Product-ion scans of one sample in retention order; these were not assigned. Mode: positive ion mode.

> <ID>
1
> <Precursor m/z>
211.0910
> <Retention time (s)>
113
91.0563 / 72
112.0376 / 74
138.1210 / 88
141.0428 / 60
147.0168 / 64
152.0361 / 45
154.0706 / 122
155.1564 / 55
160.0212 / 76
167.0636 / 74
168.0705 / 999
168.1611 / 48
169.0724 / 114
181.0797 / 76
182.0891 / 74
183.0902 / 351
196.0645 / 196
197.0694 / 293

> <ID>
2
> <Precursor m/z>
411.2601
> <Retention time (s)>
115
70.0659 / 58
169.1379 / 50
171.1499 / 165
199.1468 / 71
213.1236 / 999
214.1281 / 138
244.1289 / 58

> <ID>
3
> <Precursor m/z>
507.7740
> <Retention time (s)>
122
191.0813 / 307
208.1113 / 500
217.1160 / 999
218.1223 / 261
233.0860 / 207
237.1159 / 196
249.1093 / 146
266.1250 / 473
286.1452 / 138
305.1140 / 161
314.1687 / 630
317.1778 / 138
328.1830 / 165
328.6942 / 138
345.1590 / 288
346.1502 / 288
363.1778 / 284
381.1919 / 158
423.1437 / 146
473.2109 / 138
474.2065 / 207
475.2462 / 135

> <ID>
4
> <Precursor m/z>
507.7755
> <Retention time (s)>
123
70.0675 / 112
110.0707 / 259
155.0921 / 187
181.0991 / 109
191.0835 / 127
208.1068 / 106
209.0981 / 119
217.1186 / 999
235.1209 / 120
237.1182 / 156
266.1231 / 290
272.1445 / 93
296.1592 / 91
314.1715 / 416
315.1781 / 127
328.1725 / 146
345.1682 / 185
346.1548 / 224
363.1739 / 426
446.2116 / 99
473.2311 / 98
474.2081 / 279

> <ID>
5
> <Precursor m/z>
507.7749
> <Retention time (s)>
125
110.0762 / 125
155.0939 / 254
181.0969 / 154
183.1478 / 136
191.0773 / 205
217.1188 / 999
235.1117 / 131
237.1179 / 142
246.1243 / 115
266.1255 / 479
286.1428 / 181
293.1978 / 118
300.1460 / 164
314.1736 / 500
327.1563 / 122
328.1863 / 240
345.1699 / 282
346.1525 / 187
363.1771 / 251
473.2281 / 115
474.2130 / 223
491.2384 / 116

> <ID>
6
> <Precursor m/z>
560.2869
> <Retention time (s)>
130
70.0659 / 73
113.0857 / 63
158.0758 / 69
162.0513 / 67
169.0908 / 73
170.1214 / 75
203.1063 / 179
217.1183 / 999
218.1277 / 71
227.1126 / 94
231.0992 / 321
244.1307 / 195
245.1177 / 504
263.1324 / 108
267.1074 / 69
276.1416 / 63
316.1691 / 92
331.2055 / 63
392.1915 / 81
425.1649 / 67
448.0717 / 75
489.2241 / 63

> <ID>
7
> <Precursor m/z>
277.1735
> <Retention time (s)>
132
70.0632 / 326
71.0725 / 198
84.0431 / 299
86.0976 / 344
87.1042 / 122
98.0601 / 216
130.0472 / 177
137.0716 / 146
147.0762 / 213
151.1152 / 231
165.1364 / 134
167.1542 / 125
169.1317 / 396
181.1366 / 122
183.1480 / 999
197.1263 / 140
211.1432 / 813
212.1467 / 396
212.2240 / 113
227.1089 / 168
234.9874 / 119
264.2059 / 128

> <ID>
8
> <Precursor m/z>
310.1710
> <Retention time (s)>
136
70.0666 / 282
84.0832 / 106
104.0544 / 122
120.0807 / 182
125.0766 / 51
128.0635 / 54
129.1077 / 166
130.0891 / 143
147.1144 / 250
152.0677 / 61
181.1022 / 56
201.1219 / 71
209.1319 / 98
217.1339 / 363
218.1366 / 75
226.1573 / 138
227.1282 / 55
244.1646 / 999
245.1634 / 149
246.1656 / 79
283.1386 / 55
300.1728 / 191

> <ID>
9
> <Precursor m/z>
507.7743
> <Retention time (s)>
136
155.0929 / 185
167.0803 / 139
173.0902 / 178
181.0971 / 252
183.1461 / 203
188.0768 / 178
208.1089 / 238
217.1199 / 999
226.1243 / 220
229.1484 / 153
235.1256 / 242
244.1660 / 178
246.1165 / 270
266.1259 / 313
267.1267 / 146
314.1703 / 416
339.1997 / 228
345.1674 / 156
346.1537 / 412
363.1767 / 206
364.1817 / 192
474.2038 / 299

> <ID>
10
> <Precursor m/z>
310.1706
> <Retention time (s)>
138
70.0667 / 338
84.0807 / 142
120.0813 / 211
121.0835 / 67
129.1042 / 153
130.0874 / 128
147.1147 / 396
148.1190 / 53
151.0945 / 60
169.0551 / 69
200.1023 / 67
209.1322 / 102
210.1308 / 77
217.1308 / 463
218.1365 / 95
226.1569 / 137
244.1656 / 999
245.1623 / 118
283.1450 / 55
295.1100 / 53
300.1649 / 123
305.1030 / 55

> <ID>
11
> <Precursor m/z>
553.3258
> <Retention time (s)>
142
98.0607 / 60
167.0799 / 62
183.1526 / 183
211.1454 / 214
212.1037 / 293
213.1192 / 78
222.0859 / 70
229.1556 / 999
230.1141 / 564
244.1286 / 672
245.1320 / 170
267.1322 / 62
272.1312 / 60
307.1657 / 63
309.1463 / 128
325.1888 / 402
336.1498 / 60
343.1960 / 77
344.2128 / 65
407.2592 / 70
440.2521 / 87
441.2436 / 65

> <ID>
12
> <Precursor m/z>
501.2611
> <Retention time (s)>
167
133.0593 / 107
136.0749 / 178
155.0808 / 388
183.1477 / 203
184.0938 / 93
184.1209 / 88
213.0883 / 218
217.1346 / 156
227.1107 / 148
230.1164 / 999
231.1173 / 138
233.1293 / 215
245.1271 / 261
252.1323 / 295
261.1267 / 263
269.1652 / 163
301.1964 / 176
329.1883 / 130
337.2244 / 656
338.2101 / 87
387.2020 / 213
399.2001 / 108

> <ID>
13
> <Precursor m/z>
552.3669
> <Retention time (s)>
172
70.0681 / 117
146.0215 / 140
148.0775 / 117
183.1482 / 289
184.0682 / 129
197.0627 / 117
211.1395 / 734
229.1533 / 999
230.1632 / 222
233.1151 / 137
280.1388 / 113
296.1356 / 199
326.2437 / 113
328.1230 / 156
342.1483 / 117
342.2427 / 121
367.9796 / 125
407.1823 / 129
439.1951 / 183
440.2125 / 187
444.1483 / 133
510.7448 / 152

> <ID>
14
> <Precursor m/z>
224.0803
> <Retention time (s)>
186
82.0519 / 85
120.0422 / 51
125.0374 / 87
139.0363 / 79
148.9630 / 49
150.0385 / 64
152.0496 / 64
153.0484 / 87
158.9666 / 92
171.0581 / 220
179.0622 / 999
180.0653 / 225
197.0678 / 110
198.0930 / 54
207.0552 / 528
208.0560 / 56
212.0475 / 69

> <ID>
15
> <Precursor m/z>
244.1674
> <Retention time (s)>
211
103.0498 / 50
120.0420 / 87
146.0614 / 148
158.0613 / 48
159.0693 / 999
160.0716 / 143
162.0592 / 53
172.0095 / 82
172.0742 / 278
174.0806 / 53
175.0685 / 116
184.0814 / 254
185.0897 / 71
186.0535 / 66
197.0802 / 74
198.0926 / 135
199.0897 / 69
205.9105 / 71
226.1218 / 66
242.1687 / 45
244.1688 / 909

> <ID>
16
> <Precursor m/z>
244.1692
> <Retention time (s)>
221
120.0492 / 36
130.0646 / 36
144.0717 / 31
145.0450 / 41
146.0634 / 30
158.0599 / 38
159.0666 / 475
161.0792 / 32
162.0515 / 32
172.0781 / 301
173.0816 / 64
175.0616 / 62
184.0730 / 180
185.0859 / 57
186.0678 / 36
197.0757 / 32
198.0923 / 24
199.0992 / 26
208.8851 / 31
228.1397 / 27
242.1584 / 100
244.1711 / 999

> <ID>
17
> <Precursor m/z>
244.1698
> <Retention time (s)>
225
146.0630 / 43
147.0591 / 25
158.0599 / 81
159.0706 / 371
160.0738 / 57
161.0752 / 44
162.0515 / 16
168.0871 / 29
172.0746 / 211
173.0780 / 65
175.0612 / 25
183.0666 / 18
184.0757 / 159
185.0757 / 22
186.0938 / 30
197.0961 / 17
242.1557 / 92
244.1703 / 999

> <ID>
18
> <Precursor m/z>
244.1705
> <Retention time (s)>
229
158.0562 / 18
159.0683 / 392
160.0706 / 90
172.0769 / 196
173.0798 / 36
175.0653 / 37
184.0755 / 183
185.0818 / 61
186.0873 / 24
242.1541 / 141
244.1703 / 999

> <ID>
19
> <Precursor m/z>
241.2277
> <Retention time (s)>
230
130.0688 / 58
159.0678 / 999
160.0776 / 75
168.0823 / 92
172.0743 / 513
173.0875 / 64
184.0780 / 753
185.0814 / 510
186.0901 / 119
199.0901 / 47

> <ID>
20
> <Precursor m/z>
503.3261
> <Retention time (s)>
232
198.0841 / 44
242.1501 / 72
244.1702 / 999
245.1745 / 135
258.1528 / 57
260.1673 / 547
261.1731 / 85
342.1366 / 42

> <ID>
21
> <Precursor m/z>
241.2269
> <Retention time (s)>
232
118.0671 / 48
158.0580 / 45
159.0682 / 999
160.0763 / 53
162.0514 / 53
168.0863 / 53
172.0749 / 540
173.0816 / 53
184.0748 / 309
185.0794 / 232
186.0913 / 51
198.1020 / 41
212.0662 / 45

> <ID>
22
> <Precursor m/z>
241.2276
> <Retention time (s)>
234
118.0395 / 101
132.0760 / 113
145.0527 / 133
150.0465 / 74
153.0044 / 94
158.0600 / 109
159.0704 / 999
172.0742 / 277
173.0876 / 117
184.0759 / 460
185.0845 / 379
200.0629 / 94

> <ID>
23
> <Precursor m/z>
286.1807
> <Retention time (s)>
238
146.0600 / 60
158.0611 / 173
159.0657 / 378
167.0719 / 72
170.0593 / 109
172.0768 / 74
175.0549 / 95
183.0658 / 232
184.0761 / 195
185.0792 / 218
186.0612 / 105
198.0892 / 426
199.0924 / 115
201.0828 / 146
202.0783 / 68
214.1226 / 78
224.1140 / 60
226.0783 / 72
268.1646 / 115
270.1871 / 70
284.2077 / 64
286.1812 / 999

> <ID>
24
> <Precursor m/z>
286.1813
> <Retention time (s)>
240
130.0673 / 92
146.0569 / 120
155.0690 / 49
158.0592 / 120
159.0727 / 256
160.0721 / 106
162.0546 / 90
167.0718 / 45
172.0749 / 86
173.0792 / 110
174.0509 / 70
175.0620 / 173
176.0733 / 79
183.0766 / 49
184.0761 / 254
185.0829 / 178
186.0543 / 56
188.0724 / 95
198.0943 / 626
212.1115 / 119
240.1333 / 116
286.1810 / 999

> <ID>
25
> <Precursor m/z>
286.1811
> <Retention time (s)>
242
145.0522 / 77
146.0623 / 55
156.0783 / 56
158.0577 / 126
159.0672 / 284
160.0753 / 71
162.0590 / 227
172.0741 / 96
173.0896 / 57
175.0637 / 52
183.0686 / 322
184.0746 / 418
185.0828 / 127
186.0676 / 109
188.0642 / 57
197.0816 / 70
198.0918 / 505
200.0749 / 57
201.0822 / 64
212.0999 / 75
240.1411 / 83
286.1802 / 999

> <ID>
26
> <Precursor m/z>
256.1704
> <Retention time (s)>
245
117.0576 / 91
130.1486 / 125
144.0311 / 102
146.0632 / 197
156.0781 / 117
158.0592 / 95
159.0678 / 352
160.0689 / 114
172.0787 / 390
173.0770 / 91
175.0634 / 469
176.0707 / 95
184.0759 / 416
185.0807 / 114
186.0545 / 999
188.0727 / 280
198.1102 / 155
214.0937 / 132
216.0942 / 110
226.0927 / 95
234.9376 / 140
256.1666 / 307

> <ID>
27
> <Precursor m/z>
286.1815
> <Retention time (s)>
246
146.0581 / 141
147.0610 / 42
158.0636 / 63
159.0681 / 403
160.0735 / 83
162.0541 / 185
170.0963 / 42
172.0766 / 177
174.0563 / 47
175.0616 / 104
176.0678 / 83
183.0676 / 64
184.0755 / 481
185.0828 / 89
186.0864 / 170
188.0690 / 116
198.0904 / 407
199.0959 / 97
212.1087 / 87
226.1239 / 137
268.1732 / 81
286.1790 / 999

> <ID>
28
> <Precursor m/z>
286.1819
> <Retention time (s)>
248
130.0637 / 90
145.0510 / 86
146.0618 / 74
156.0838 / 93
158.0601 / 311
159.0686 / 631
160.0732 / 86
162.0550 / 209
172.0753 / 191
173.0790 / 86
175.0615 / 215
183.0708 / 137
184.0755 / 439
185.0771 / 122
186.0831 / 171
198.0911 / 511
199.0899 / 122
200.0691 / 102
202.0890 / 69
212.1081 / 91
226.1279 / 67
286.1812 / 999

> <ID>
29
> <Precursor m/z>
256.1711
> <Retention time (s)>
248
106.1397 / 128
144.0409 / 144
146.0595 / 312
147.0683 / 180
158.0517 / 108
159.0690 / 999
168.0831 / 244
172.0744 / 480
174.0505 / 124
175.0626 / 959
176.0712 / 124
184.0758 / 907
185.0852 / 500
186.0596 / 596
188.0746 / 539
192.0659 / 140
200.0763 / 116
201.0735 / 108
212.0567 / 116
213.0975 / 120
230.1270 / 120
256.1706 / 835

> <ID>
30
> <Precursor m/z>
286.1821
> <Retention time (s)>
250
158.0590 / 264
159.0678 / 611
160.0740 / 88
162.0538 / 281
172.0771 / 280
173.0836 / 81
174.0566 / 75
175.0654 / 145
176.0699 / 186
183.0662 / 214
184.0759 / 518
185.0832 / 106
186.0691 / 75
188.0708 / 94
196.0737 / 88
197.0800 / 66
198.0924 / 620
199.0994 / 71
212.1060 / 126
240.1426 / 101
270.1873 / 75
286.1813 / 999

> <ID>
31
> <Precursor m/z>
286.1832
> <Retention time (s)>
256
146.0585 / 82
156.0803 / 45
158.0613 / 191
159.0676 / 445
160.0746 / 99
162.0552 / 160
172.0761 / 176
174.0541 / 54
175.0627 / 67
176.0678 / 44
183.0685 / 178
184.0756 / 402
185.0813 / 136
186.0798 / 100
188.0697 / 52
198.0909 / 522
199.0956 / 90
202.0860 / 63
212.1057 / 105
226.1236 / 57
240.1386 / 57
286.1803 / 999

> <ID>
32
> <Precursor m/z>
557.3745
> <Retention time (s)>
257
161.0708 / 66
180.9078 / 64
184.0765 / 62
198.0837 / 60
202.0778 / 53
244.1420 / 56
254.1523 / 72
262.1713 / 66
270.1841 / 679
271.1887 / 130
272.2029 / 514
273.1918 / 58
274.2043 / 66
286.1773 / 999
287.1822 / 111
288.1905 / 220
291.1610 / 78
299.2440 / 64
300.2007 / 51
391.1111 / 64
423.1688 / 70
437.1953 / 62

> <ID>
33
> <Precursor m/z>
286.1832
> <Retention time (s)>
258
130.0654 / 39
146.0593 / 78
156.0784 / 47
158.0605 / 140
159.0678 / 381
160.0748 / 82
162.0556 / 130
172.0769 / 244
174.0557 / 68
175.0638 / 81
176.0696 / 46
183.0679 / 209
184.0760 / 624
185.0814 / 238
186.0825 / 114
188.0691 / 46
198.0919 / 788
199.0963 / 131
212.1069 / 125
226.1243 / 119
240.1393 / 103
286.1827 / 999

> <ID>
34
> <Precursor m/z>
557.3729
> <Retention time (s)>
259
172.0850 / 41
184.0767 / 49
185.0795 / 42
186.0885 / 46
198.0873 / 75
268.1709 / 68
270.1854 / 516
271.1873 / 143
272.2005 / 356
273.2036 / 165
286.1809 / 999
287.1829 / 207
288.1976 / 241
289.1938 / 67
390.0030 / 43
392.0070 / 44

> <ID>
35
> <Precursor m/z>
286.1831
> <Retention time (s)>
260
130.0671 / 52
146.0586 / 61
156.0803 / 73
158.0608 / 257
159.0683 / 645
160.0732 / 79
162.0549 / 195
172.0756 / 248
174.0555 / 48
175.0631 / 117
176.0708 / 80
183.0676 / 239
184.0757 / 585
185.0817 / 156
186.0834 / 136
188.0714 / 60
198.0923 / 640
199.0959 / 92
212.1071 / 89
226.1222 / 87
240.1376 / 97
286.1822 / 999

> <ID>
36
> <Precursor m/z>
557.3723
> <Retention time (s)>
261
174.0526 / 66
188.0675 / 42
200.0353 / 47
212.1030 / 55
230.1559 / 47
245.1591 / 54
270.1854 / 999
271.1897 / 147
272.1985 / 569
273.2078 / 95
286.1821 / 742
287.1793 / 116
288.1909 / 448
289.2011 / 168
298.2125 / 45
333.9910 / 55

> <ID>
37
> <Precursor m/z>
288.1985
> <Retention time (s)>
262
144.0453 / 23
158.0615 / 82
159.0682 / 367
160.0713 / 64
162.0552 / 109
172.0754 / 120
173.0779 / 21
175.0622 / 62
176.0685 / 29
183.0674 / 52
184.0755 / 122
185.0814 / 40
186.0898 / 156
187.0951 / 24
198.0912 / 126
199.0947 / 21
212.1070 / 16
214.1231 / 21
240.1397 / 20
270.1863 / 23
286.1812 / 173
288.1975 / 999

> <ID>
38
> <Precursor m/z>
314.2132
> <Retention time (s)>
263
67.0580 / 87
81.0677 / 97
98.9950 / 109
157.0996 / 100
159.0680 / 293
162.0546 / 147
172.0728 / 125
175.0624 / 281
183.0688 / 140
184.0735 / 247
186.0916 / 140
188.0677 / 97
197.0806 / 147
198.0952 / 169
203.0943 / 128
210.0844 / 128
216.1008 / 134
226.1127 / 100
266.1322 / 97
285.0678 / 137
298.2227 / 91
314.2099 / 999

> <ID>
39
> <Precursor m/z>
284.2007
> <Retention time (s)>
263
144.0487 / 98
145.0533 / 114
146.0588 / 154
158.0581 / 340
159.0676 / 682
160.0750 / 260
162.0561 / 155
172.0776 / 332
174.0547 / 104
175.0615 / 265
183.0687 / 326
184.0762 / 757
185.0860 / 154
186.0660 / 180
198.0916 / 999
199.0954 / 176
202.0874 / 122
212.1056 / 170
226.1224 / 128
240.1357 / 129
268.1696 / 134
284.2000 / 480

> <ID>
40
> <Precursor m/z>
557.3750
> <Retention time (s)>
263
159.0711 / 44
168.0206 / 50
172.0706 / 73
173.0732 / 41
183.0751 / 62
198.1020 / 68
260.1734 / 56
270.1851 / 999
271.1870 / 427
272.2004 / 819
273.2117 / 66
284.2006 / 102
286.1807 / 852
287.0731 / 48
288.1959 / 475
289.1993 / 75
298.2654 / 54
300.2013 / 46
331.1064 / 75
347.2014 / 70
368.9829 / 52
374.4270 / 58

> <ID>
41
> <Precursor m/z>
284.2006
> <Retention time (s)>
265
158.0606 / 237
159.0682 / 847
160.0745 / 225
162.0535 / 105
168.0766 / 73
171.0751 / 75
172.0762 / 426
174.0535 / 96
175.0628 / 207
176.0665 / 90
183.0641 / 125
184.0749 / 448
185.0823 / 209
186.0824 / 129
188.0711 / 137
198.0928 / 999
199.0969 / 126
200.1072 / 104
212.1094 / 161
226.1214 / 182
240.1391 / 171
284.2000 / 995

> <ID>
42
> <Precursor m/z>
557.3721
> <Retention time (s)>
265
270.1868 / 999
271.1893 / 163
272.1990 / 638
273.2087 / 50
284.1984 / 116
286.1824 / 259
287.1846 / 89
288.1950 / 481
289.2032 / 151

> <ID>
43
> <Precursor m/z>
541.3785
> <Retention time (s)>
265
270.1858 / 999
271.1901 / 183
272.2015 / 618
273.2040 / 84

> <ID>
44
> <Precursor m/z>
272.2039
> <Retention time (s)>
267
159.0696 / 360
160.0728 / 44
168.0813 / 22
172.0772 / 212
173.0815 / 50
184.0771 / 202
185.0832 / 94
186.0900 / 41
270.1871 / 230
272.2041 / 999

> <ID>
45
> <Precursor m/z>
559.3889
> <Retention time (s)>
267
159.0689 / 48
270.1848 / 426
271.1890 / 88
272.2020 / 999
273.2036 / 161
286.1816 / 73
288.1959 / 970
289.1982 / 119

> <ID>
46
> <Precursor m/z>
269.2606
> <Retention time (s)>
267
158.0603 / 53
159.0692 / 718
160.0756 / 44
168.0809 / 149
172.0765 / 389
173.0837 / 54
184.0770 / 999
185.0834 / 565
186.0901 / 177
198.0899 / 91

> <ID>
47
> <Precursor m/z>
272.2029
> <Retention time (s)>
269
159.0690 / 251
160.0723 / 53
168.0812 / 35
172.0765 / 170
173.0816 / 23
175.0637 / 29
184.0758 / 209
185.0832 / 143
186.0911 / 30
198.0924 / 29
270.1870 / 328
272.2026 / 999

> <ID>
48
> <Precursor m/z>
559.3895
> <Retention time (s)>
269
174.0559 / 45
198.9825 / 44
270.1852 / 715
271.1906 / 245
272.2012 / 689
273.2039 / 158
286.1780 / 116
288.1948 / 999
289.2001 / 173
442.4906 / 53
456.8721 / 49
476.8134 / 48

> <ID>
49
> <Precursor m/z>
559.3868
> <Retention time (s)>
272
159.0630 / 202
167.1129 / 52
185.0900 / 52
186.0973 / 66
244.1722 / 66
260.1526 / 52
270.1839 / 726
271.1883 / 136
272.2006 / 999
273.2021 / 221
274.2066 / 54
275.1997 / 54
286.1837 / 96
288.1980 / 740
289.2031 / 106
290.1917 / 78
301.2291 / 52
353.0574 / 61
387.2763 / 47
424.9809 / 71

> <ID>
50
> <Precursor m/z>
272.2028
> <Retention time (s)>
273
159.0689 / 339
160.0719 / 41
168.0832 / 21
172.0767 / 167
173.0808 / 35
175.0649 / 17
184.0760 / 253
185.0822 / 141
186.0881 / 52
198.0923 / 21
270.1870 / 310
272.2036 / 999

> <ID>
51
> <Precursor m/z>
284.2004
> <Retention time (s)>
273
115.0597 / 114
146.0615 / 359
156.0835 / 103
158.0596 / 99
159.0697 / 767
162.0566 / 116
172.0741 / 216
174.0553 / 260
175.0618 / 828
176.0708 / 177
183.0687 / 103
184.0769 / 501
185.0799 / 224
186.0548 / 759
188.0725 / 232
198.0905 / 359
199.0934 / 160
200.0689 / 146
202.0918 / 207
226.1168 / 116
240.1362 / 135
284.1997 / 999

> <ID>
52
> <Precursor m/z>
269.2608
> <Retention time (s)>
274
159.0679 / 377
168.0803 / 61
172.0752 / 219
173.0815 / 73
184.0754 / 999
185.0834 / 457
186.0876 / 133
198.0895 / 53

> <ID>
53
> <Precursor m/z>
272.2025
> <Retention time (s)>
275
159.0689 / 325
160.0728 / 40
168.0819 / 20
172.0752 / 179
173.0829 / 32
175.0640 / 25
183.0673 / 16
184.0756 / 222
185.0811 / 107
186.0878 / 47
198.0901 / 18
270.1862 / 372
272.2021 / 999

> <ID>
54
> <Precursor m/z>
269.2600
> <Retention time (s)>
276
159.0689 / 474
160.0726 / 49
168.0812 / 80
172.0757 / 351
173.0796 / 111
184.0756 / 999
185.0827 / 630
186.0912 / 182
198.0933 / 51

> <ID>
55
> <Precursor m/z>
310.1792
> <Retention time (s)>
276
119.0873 / 80
128.0416 / 86
156.0786 / 219
159.0685 / 419
162.0536 / 164
167.0717 / 80
172.0766 / 269
183.0682 / 191
184.0772 / 999
184.9599 / 117
185.0938 / 128
196.0661 / 86
198.0915 / 166
199.1016 / 133
209.0876 / 133
210.0935 / 114
216.1230 / 86
224.1097 / 92
225.1125 / 86
261.9240 / 80
266.1514 / 164
275.0833 / 80

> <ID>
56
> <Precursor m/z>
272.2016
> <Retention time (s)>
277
159.0684 / 324
160.0720 / 46
168.0820 / 43
172.0757 / 281
173.0798 / 43
175.0622 / 39
184.0747 / 237
185.0828 / 164
186.0827 / 59
199.1009 / 25
270.1855 / 416
272.2010 / 999

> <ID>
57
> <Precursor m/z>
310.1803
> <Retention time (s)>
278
146.0596 / 91
156.0624 / 50
158.0585 / 68
159.0691 / 177
160.0772 / 55
162.9936 / 57
172.0733 / 148
174.0603 / 87
175.0636 / 243
180.1455 / 54
183.0746 / 100
184.0753 / 999
185.0819 / 423
196.0764 / 248
198.0943 / 109
199.0848 / 66
200.1072 / 75
202.0958 / 86
210.0896 / 171
214.0816 / 107
224.1082 / 84
238.1279 / 68

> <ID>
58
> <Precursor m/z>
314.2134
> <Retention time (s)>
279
158.0587 / 114
159.0667 / 373
160.0715 / 98
162.0540 / 106
172.0753 / 351
174.0565 / 45
175.0625 / 102
176.0719 / 59
184.0736 / 154
185.0801 / 63
186.0905 / 98
188.0690 / 95
197.0834 / 50
198.0884 / 88
199.0962 / 40
202.0858 / 53
212.1036 / 64
216.1016 / 53
226.1183 / 39
296.2013 / 83
312.1952 / 49
314.2108 / 999

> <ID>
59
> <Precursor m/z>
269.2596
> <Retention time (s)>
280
137.0887 / 48
146.0560 / 42
158.0673 / 55
159.0685 / 403
167.0713 / 45
168.0846 / 164
171.0576 / 41
172.0753 / 225
184.0749 / 999
185.0830 / 637
186.0884 / 224
188.0759 / 48
198.0873 / 73
199.1012 / 85
201.0821 / 43
212.1119 / 67

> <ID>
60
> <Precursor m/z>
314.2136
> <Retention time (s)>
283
130.0638 / 50
146.0571 / 72
158.0609 / 143
159.0693 / 609
160.0735 / 140
162.0553 / 85
172.0777 / 502
173.0807 / 88
174.0574 / 90
175.0639 / 210
176.0690 / 106
183.0696 / 90
184.0747 / 239
185.0797 / 47
186.0895 / 56
188.0697 / 105
198.0905 / 91
212.1034 / 76
216.1037 / 91
230.1156 / 43
296.2010 / 106
314.2122 / 999

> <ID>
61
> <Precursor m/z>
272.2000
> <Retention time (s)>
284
119.9934 / 29
146.0552 / 39
147.0709 / 32
159.0676 / 330
160.0696 / 77
168.0785 / 54
172.0749 / 188
173.0761 / 55
174.0773 / 26
175.0664 / 105
176.0714 / 30
178.0391 / 28
184.0769 / 173
185.0841 / 232
186.0706 / 56
188.0766 / 45
198.0906 / 43
200.0988 / 61
202.0916 / 27
229.1614 / 30
270.1856 / 313
272.2000 / 999

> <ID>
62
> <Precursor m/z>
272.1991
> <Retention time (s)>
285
159.0699 / 171
160.0717 / 54
168.0827 / 43
172.0757 / 162
173.0775 / 22
174.9817 / 23
175.0644 / 158
181.0880 / 27
184.0733 / 330
185.0844 / 169
186.0739 / 56
187.0678 / 25
195.2057 / 31
198.0892 / 37
199.0988 / 27
201.0734 / 23
202.0508 / 28
214.0756 / 26
228.1255 / 32
270.1848 / 327
270.3122 / 37
272.2004 / 999

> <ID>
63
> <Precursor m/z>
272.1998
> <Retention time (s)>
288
85.0285 / 39
146.0597 / 84
147.0671 / 38
158.0595 / 43
159.0680 / 383
160.0708 / 84
166.0596 / 38
168.0818 / 39
172.0735 / 214
173.0812 / 116
175.0605 / 135
176.0710 / 39
184.0744 / 253
185.0836 / 93
186.0896 / 158
188.0674 / 76
196.0882 / 45
198.0879 / 45
199.9721 / 42
200.0712 / 39
270.1843 / 434
272.2005 / 999

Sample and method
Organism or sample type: Pseudomonas aeruginosa
Acquired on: microTOF LC
Sample: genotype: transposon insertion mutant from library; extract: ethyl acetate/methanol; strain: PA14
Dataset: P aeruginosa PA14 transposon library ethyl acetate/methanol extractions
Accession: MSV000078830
